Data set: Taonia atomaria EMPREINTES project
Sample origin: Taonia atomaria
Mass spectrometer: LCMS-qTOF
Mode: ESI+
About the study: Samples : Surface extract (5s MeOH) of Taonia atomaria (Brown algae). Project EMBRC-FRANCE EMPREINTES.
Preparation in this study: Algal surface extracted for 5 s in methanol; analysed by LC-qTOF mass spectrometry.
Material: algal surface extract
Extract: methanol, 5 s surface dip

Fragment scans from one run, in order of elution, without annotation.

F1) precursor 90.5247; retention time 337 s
++++ [70-100%]: m/z 55.0586
+++ [30-70%]: m/z 56.9687
++ [10-30%]: m/z 73.0663

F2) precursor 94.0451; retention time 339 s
++++ [70-100%]: m/z 53.0435 56.9687
+++ [30-70%]: m/z 77.0404 80.0354
++ [10-30%]: m/z 67.0570 81.0359
+ [0-10%]: m/z 71.0326 91.0453

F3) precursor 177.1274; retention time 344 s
++++ [70-100%]: m/z 97.0085 106.9922
+++ [30-70%]: m/z 116.9761 125.0023
++ [10-30%]: m/z 78.9988
+ [0-10%]: m/z 56.9685 63.0052 72.9887 130.0071 148.0177

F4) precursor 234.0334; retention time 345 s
++++ [70-100%]: m/z 125.0020 176.0121 194.9649 209.0042 212.9630
+++ [30-70%]: m/z 97.0089 106.9924 158.0019 165.0328 167.9753 168.9722 184.9675 229.0268
++ [10-30%]: m/z 57.0736 84.9612 101.0603 105.0331 107.9600 147.0218 150.0128 166.0281 193.0286

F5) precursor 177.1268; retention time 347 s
++++ [70-100%]: m/z 97.0084 106.9922
+++ [30-70%]: m/z 116.9760 125.0022
++ [10-30%]: m/z 78.9988
+ [0-10%]: m/z 59.0528 63.0053 72.9885 130.0073 148.0173 152.9960

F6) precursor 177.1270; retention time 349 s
++++ [70-100%]: m/z 97.0085 106.9922
+++ [30-70%]: m/z 116.9761 125.0022
++ [10-30%]: m/z 78.9988
+ [0-10%]: m/z 56.9686 59.0526 63.0052 72.9887 130.0070 148.0175

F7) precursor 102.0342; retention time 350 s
++++ [70-100%]: m/z 60.0478
+++ [30-70%]: m/z 59.0530
++ [10-30%]: m/z 97.0087 100.0757
+ [0-10%]: m/z 45.0392 55.0578 56.9675 57.0739 61.0320 61.0509 80.0351 95.0196

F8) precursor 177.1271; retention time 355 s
++++ [70-100%]: m/z 97.0086 106.9922
+++ [30-70%]: m/z 116.9761 125.0024
++ [10-30%]: m/z 59.0527 78.9988
+ [0-10%]: m/z 56.9687 63.0052 88.9823 130.0074 148.0176

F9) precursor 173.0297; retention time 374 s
++++ [70-100%]: m/z 97.0085
+++ [30-70%]: m/z 88.0150 99.0042 122.0192 132.0029 150.0134
++ [10-30%]: m/z 78.9988 80.9944 88.9825 104.0092 106.9925 116.9760 120.0237 125.0024 130.0073 148.0177
+ [0-10%]: m/z 86.0195 90.9780 126.9979

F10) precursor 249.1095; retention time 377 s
++++ [70-100%]: m/z 184.9678
+++ [30-70%]: m/z 229.0272
++ [10-30%]: m/z 84.9609 148.0175 163.0165 166.9575 174.9843 179.0132 186.9645 202.9790 204.9743 211.0165 226.0438
+ [0-10%]: m/z 59.0528 105.0343 130.0077 138.9905 156.9738 161.0024 161.0954 193.0064 209.0045

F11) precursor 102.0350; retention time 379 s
++++ [70-100%]: m/z 60.0477
+++ [30-70%]: m/z 59.0527
++ [10-30%]: m/z 45.0390 100.0767
+ [0-10%]: m/z 57.0740 60.0847 61.0326 74.0979 97.0077

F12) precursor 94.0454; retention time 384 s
++++ [70-100%]: m/z 53.0428
+++ [30-70%]: m/z 56.9680 77.0400 80.0360
++ [10-30%]: m/z 67.0570 89.0413
+ [0-10%]: m/z 71.0316
